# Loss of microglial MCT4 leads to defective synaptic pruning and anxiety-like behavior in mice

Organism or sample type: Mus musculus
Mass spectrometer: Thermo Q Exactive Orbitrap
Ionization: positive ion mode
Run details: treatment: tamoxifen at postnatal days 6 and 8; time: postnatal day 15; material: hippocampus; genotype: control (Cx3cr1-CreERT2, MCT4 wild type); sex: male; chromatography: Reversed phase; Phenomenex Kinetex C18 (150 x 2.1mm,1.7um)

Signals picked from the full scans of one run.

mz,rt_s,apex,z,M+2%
141.051,263,3.3e4,-,-
391.284,263,3.0e4,-,-
214.988,263,2.8e4,-,-
162.034,263,2.8e4,-,-
113.960,263,1.0e5,-,-
112.520,263,4.9e4,-,-
158.955,263,3.0e4,-,-
269.921,263,3.7e4,-,-
197.154,263,3.2e4,-,-
151.938,263,3.1e4,-,-
353.834,263,2.9e4,-,-
220.891,264,4.0e4,-,-
273.955,264,3.9e4,-,-
140.002,264,3.7e4,-,-
129.952,264,3.0e4,-,-
201.973,265,4.4e4,-,-
137.000,265,3.2e4,-,-
98.071,265,3.1e4,-,-
179.991,265,3.7e4,-,-
190.003,265,3.2e4,-,-
154.999,265,3.8e4,-,-
237.955,265,3.8e4,-,-
138.986,265,3.6e4,-,-
87.055,265,3.4e4,-,-
159.102,265,3.4e4,-,-
131.012,265,2.9e4,-,-
83.038,266,4.1e4,-,-
137.060,266,2.9e4,-,-
187.004,266,2.4e4,-,-
136.076,267,3.5e4,-,-
140.951,267,3.1e4,-,-
87.092,268,4.5e4,-,-
115.968,268,3.4e4,-,-
274.901,268,3.4e4,-,-
225.915,268,3.2e4,-,-
142.027,268,3.1e4,-,-
130.050,268,3.1e4,-,-
182.977,268,8.3e4,-,-
159.966,268,8.3e4,-,-
153.128,268,4.1e4,-,-
